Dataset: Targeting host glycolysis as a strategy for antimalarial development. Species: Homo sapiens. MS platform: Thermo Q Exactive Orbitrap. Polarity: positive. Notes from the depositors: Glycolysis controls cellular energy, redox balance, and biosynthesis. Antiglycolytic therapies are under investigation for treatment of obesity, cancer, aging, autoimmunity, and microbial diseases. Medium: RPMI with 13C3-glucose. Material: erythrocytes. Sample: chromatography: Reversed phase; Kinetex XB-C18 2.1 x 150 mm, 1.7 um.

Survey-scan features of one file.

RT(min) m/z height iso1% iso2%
1.02 108.558 2.0e5 - -
1.02 255.939 1.9e5 - -
1.02 200.041 1.7e5 - -
1.02 278.987 1.7e5 - -
1.02 96.535 1.7e5 - -
1.02 160.028 1.5e5 - -
1.02 156.975 1.4e5 - -
1.02 162.974 1.4e5 - -
1.02 227.067 1.3e5 - -
1.02 103.051 1.2e5 - -
1.02 193.082 1.2e5 - -
1.02 195.062 1.1e5 - -
1.03 184.970 2.5e5 - -
1.03 293.971 2.4e5 - -
1.03 268.948 2.3e5 - -
1.03 263.010 2.2e5 - -
1.03 234.961 2.2e5 - -
1.03 170.030 2.1e5 - -
1.03 175.045 2.0e5 - -
1.03 132.051 2.0e5 - -
1.03 115.012 1.9e5 - -
1.03 214.005 1.9e5 - -
1.03 89.546 1.9e5 - -
1.03 190.989 1.8e5 - -
1.03 277.025 1.8e5 - -
1.03 125.012 1.7e5 - -
1.03 155.030 1.7e5 - -
1.03 154.005 1.6e5 - -
1.03 65.012 1.6e5 - -
1.03 204.051 1.6e5 - -
1.03 172.181 1.6e5 - -
1.03 286.026 1.6e5 - -
1.03 132.014 1.5e5 - -
1.03 234.181 1.4e5 - -
1.03 423.955 1.4e5 - -
1.03 147.025 1.4e5 - -
1.03 110.005 1.4e5 - -
1.03 171.043 1.3e5 - -
1.03 66.020 1.3e5 - -
1.03 184.961 1.1e5 - -
1.04 157.170 2.6e5 - -
1.04 95.546 2.4e5 - -
1.04 309.974 2.3e5 - -
1.04 400.939 1.5e5 - -
1.05 85.029 2.2e5 - -
1.06 123.595 2.5e5 - -
1.06 204.220 1.3e5 - -
1.07 386.925 2.6e5 - -
1.07 171.099 2.4e5 - -
1.07 237.146 2.3e5 - -
1.07 223.054 2.3e5 - -
1.07 470.886 2.2e5 - -
1.07 486.860 2.0e5 - -
1.07 291.976 1.9e5 - -
1.07 250.950 1.8e5 - -
1.07 418.873 1.7e5 - -
1.07 173.079 1.4e5 - -
1.07 102.999 1.4e5 - -
1.07 284.934 1.4e5 - -
1.07 270.956 1.4e5 - -
1.07 185.115 1.4e5 - -
1.07 336.908 1.4e5 - -
1.07 350.885 1.3e5 - -
1.07 213.146 1.1e5 - -
1.08 96.043 2.6e5 - -
1.08 191.077 2.1e5 - -
1.08 138.032 1.8e5 - -
1.08 408.919 1.7e5 - -
1.08 358.903 1.2e5 - -
1.08 628.855 1.1e5 - -
1.09 644.829 2.2e5 - -
1.09 390.851 2.1e5 - -
1.09 728.791 2.1e5 - -
1.09 169.095 2.0e5 - -
1.09 560.868 1.8e5 - -
1.09 594.814 1.6e5 - -
1.09 712.817 1.5e5 - -
1.09 796.778 1.3e5 - -
1.09 510.852 1.2e5 - -
1.09 135.003 8.6e4 - -
1.10 760.739 2.4e5 - -
1.10 336.844 2.3e5 - -
1.10 404.828 2.3e5 - -
1.10 624.764 2.2e5 - -
1.10 474.813 2.1e5 - -
1.10 828.726 2.0e5 - -
1.10 812.752 1.8e5 - -
1.10 488.790 1.7e5 - -
1.10 542.801 1.7e5 - -
1.10 329.010 1.7e5 - -
1.10 556.777 1.6e5 - -
1.10 582.862 1.6e5 - -
1.10 526.826 1.6e5 - -
1.10 298.187 1.6e5 - -
1.10 678.775 1.5e5 - -
1.10 708.726 1.4e5 - -
1.10 129.053 1.4e5 - -
1.10 106.027 1.1e5 - -
1.10 181.095 9.7e4 - -
1.10 229.084 7.6e4 - -
